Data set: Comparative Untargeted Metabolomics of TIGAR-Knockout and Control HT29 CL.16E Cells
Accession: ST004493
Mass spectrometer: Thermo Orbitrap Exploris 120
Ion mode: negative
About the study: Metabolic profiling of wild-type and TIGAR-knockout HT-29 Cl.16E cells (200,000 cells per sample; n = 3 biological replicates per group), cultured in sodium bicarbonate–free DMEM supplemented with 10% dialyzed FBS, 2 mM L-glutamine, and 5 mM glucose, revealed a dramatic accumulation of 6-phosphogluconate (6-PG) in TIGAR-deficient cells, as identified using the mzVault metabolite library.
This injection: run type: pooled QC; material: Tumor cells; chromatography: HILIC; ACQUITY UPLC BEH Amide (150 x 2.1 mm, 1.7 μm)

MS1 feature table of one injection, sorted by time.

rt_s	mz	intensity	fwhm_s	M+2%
82	303.1385	7.5e5	2	-
82	445.1866	6.5e5	2	-
82	320.1255	5.8e5	1	-
82	315.2542	5.3e5	2	-
82	479.1477	6.3e6	2	34
82	236.0928	5.3e6	2	-
82	96.9698	2.2e6	78	-
82	444.2237	1.9e6	2	-
82	480.2005	1.8e6	2	32
82	509.1219	1.6e6	2	30
82	966.5538	1.0e6	2	-
82	229.1346	1.0e6	2	-
82	278.9949	8.3e5	2	-
82	277.1558	7.9e5	2	-
82	311.1268	6.4e5	1	-
82	327.1386	5.5e5	1	-
83	495.1426	6.5e6	2	30
83	202.1085	5.6e6	1	-
83	772.5287	2.8e6	1	-
83	459.1658	2.6e6	2	-
83	343.0883	1.7e6	2	45
83	774.5451	1.5e6	1	29
83	364.2254	1.4e6	2	40
83	270.2075	1.4e6	2	-
83	243.1714	1.3e6	1	-
83	305.0971	6.8e5	2	-
83	641.2110	6.8e5	2	-
83	82.9464	6.7e5	1	-
83	760.5287	6.4e5	1	-
83	858.4895	6.3e5	1	-
83	369.1680	5.8e5	1	-
83	741.3820	5.7e5	1	-
83	497.1581	5.9e6	2	28
83	762.5082	4.9e6	1	-
83	764.5242	3.2e6	2	25
83	742.5397	2.6e6	1	-
83	469.3646	2.2e6	1	-
83	736.4929	2.0e6	1	-
83	788.5238	1.9e6	2	-
83	224.0677	1.6e6	3	-
83	277.0961	1.5e6	72	38
83	398.1039	1.5e6	113	-
83	220.0649	1.3e6	1	-
83	301.0155	1.2e6	2	-
83	698.5133	1.2e6	1	-
83	734.4771	1.1e6	1	-
83	700.5291	1.1e6	1	-
83	734.5132	9.1e5	2	-
83	664.4350	8.8e5	1	-
83	315.1749	8.5e5	1	-
83	283.0507	8.4e5	1	-
83	690.4506	8.4e5	1	-
83	375.0337	8.4e5	2	-
83	382.2724	8.3e5	1	-
83	716.5244	8.0e5	1	-
83	869.5550	7.8e5	1	-
83	760.4930	7.5e5	1	-
83	371.1042	7.4e5	112	-
83	80.0557	7.4e5	1	-
83	804.4718	7.3e5	1	-
83	331.1068	7.0e5	1	-
83	505.3438	6.8e5	1	-
83	778.4560	6.8e5	1	-
83	188.0353	6.6e5	1	-
83	718.4818	6.0e5	1	-
83	405.1681	5.9e5	2	-
83	386.2116	5.6e5	1	-
83	348.1019	5.1e5	2	-
83	192.0666	5.9e6	1	-
83	475.1608	5.6e6	1	-
83	714.5081	4.7e6	2	-
83	885.5498	4.1e6	2	-
83	883.5344	4.0e6	1	-
83	881.5187	3.6e6	1	-
83	511.1376	3.0e6	2	27
83	202.0788	2.5e6	2	-
83	857.5185	2.4e6	1	-
83	683.3761	2.4e6	1	-
83	861.5499	2.2e6	2	-
83	909.5499	2.1e6	2	-
83	74.0247	1.9e6	2	-
83	863.5657	1.6e6	1	-
83	738.5090	1.6e6	1	-
83	686.4766	1.6e6	1	-
83	672.4976	1.6e6	1	-
83	333.1112	1.4e6	3	34
83	740.5244	1.2e6	1	-
83	667.1904	9.8e5	1	-
83	688.4931	8.6e5	1	-
83	843.5392	8.4e5	1	-
83	907.5345	8.1e5	1	-
83	712.4926	7.5e5	2	-
83	229.1558	7.5e5	1	-
83	343.2056	7.3e5	1	-
83	388.1873	7.1e5	1	-
83	203.0867	6.8e5	2	-
83	666.4510	6.3e5	1	-
83	264.0216	6.3e5	1	-
83	835.5345	3.7e6	2	11
83	833.5189	2.3e6	2	-
83	859.5340	1.1e6	2	-
83	327.0673	1.0e6	3	-
83	855.5034	6.9e5	2	-
83	278.1529	6.7e5	1	-
84	807.5033	1.7e6	2	14
84	354.2029	1.7e6	3	-
84	390.1797	8.5e5	3	-
84	188.0928	5.1e5	2	-
84	285.1261	2.3e6	4	-
84	178.0509	1.3e6	2	-
85	527.2993	5.8e5	3	28
86	208.0649	1.7e6	4	-
86	94.9251	3.4e6	101	-
86	92.9280	4.7e6	11	-
87	176.0387	5.1e5	6	-
88	198.0343	7.9e5	4	-
90	339.0577	6.7e5	6	-
91	140.9863	8.7e5	22	-
91	92.9280	4.6e6	90	-
91	96.9221	6.4e5	92	-
92	256.9973	1.5e6	9	-
92	98.9668	8.9e5	57	-
92	87.0087	2.8e6	7	-
93	509.2885	5.2e5	4	-
93	379.0617	1.7e6	3	57
93	200.0499	5.2e5	20	-
93	192.0488	6.9e5	4	-
93	333.0916	5.2e5	3	-
94	152.0273	7.6e5	15	-
95	196.0171	2.5e6	42	37
95	91.0553	1.2e6	12	-
95	163.0401	7.7e5	11	-
96	196.0112	6.5e5	5	-
96	619.3368	1.8e6	3	35
99	101.0356	9.8e5	5	-
99	513.3200	1.2e6	11	21
100	166.0179	5.6e5	11	-
104	792.5318	4.8e6	28	-
104	794.5291	1.3e6	29	-
104	840.5320	7.0e5	12	-
104	485.0917	5.5e5	15	-
104	816.5330	5.3e5	20	-
106	820.5637	1.7e6	23	39
106	342.0775	5.3e5	111	-
107	814.5167	5.1e5	18	-
108	400.1010	5.9e5	62	-
109	818.5484	7.4e5	22	-
110	333.1111	6.5e5	6	-
111	167.8366	5.3e5	11	-
117	277.0137	7.1e5	29	-
117	349.1054	1.9e6	11	-
117	348.1140	6.7e5	75	-
118	793.5352	2.3e6	28	-
118	276.0296	1.5e6	50	-
118	796.5442	6.6e5	14	-
118	351.1024	6.6e5	11	-
120	795.5513	7.1e5	29	-
120	752.5367	5.8e5	30	-
127	194.0571	7.6e5	66	-
130	766.5163	5.0e6	37	34
130	552.2732	2.4e6	31	-
130	764.5004	2.2e6	36	-
130	474.2625	1.1e6	10	-
130	554.2894	9.9e5	18	-
131	769.5162	8.8e5	22	-
131	172.0404	6.6e5	25	-
132	206.0207	5.3e5	19	-
132	689.9960	1.8e6	4	52
133	476.2781	1.0e6	8	-
133	111.0200	5.2e5	7	-
133	687.9992	1.5e6	4	-
134	99.0088	5.6e5	19	-
135	96.9601	7.7e5	9	-
136	171.0564	5.6e5	25	-
136	528.2732	3.2e6	32	-
136	513.3200	7.2e5	5	-
137	507.2921	5.9e5	32	-
137	944.6776	5.5e5	6	-
138	977.3507	6.3e5	4	-
138	498.9903	6.2e5	3	-
138	169.0619	5.4e5	79	-
138	931.7601	5.2e5	7	-
139	945.3432	5.3e5	4	-
139	75.0087	1.2e6	22	-
139	981.3448	1.0e6	56	-
139	230.0241	7.4e5	49	-
139	740.4807	5.2e5	15	-
140	874.0072	1.0e6	49	-
140	873.3415	1.0e6	55	-
140	506.2888	2.3e6	31	-
140	185.0036	1.9e6	8	-
140	300.0396	5.3e5	76	-
141	177.0404	1.8e6	19	-
141	142.9729	1.6e6	88	-
141	183.0066	5.1e6	9	-
142	115.0401	2.7e6	9	-
142	891.0089	5.5e5	8	-
142	240.0281	3.1e6	19	-
142	94.9808	1.1e6	8	-
142	785.0031	9.1e5	12	-
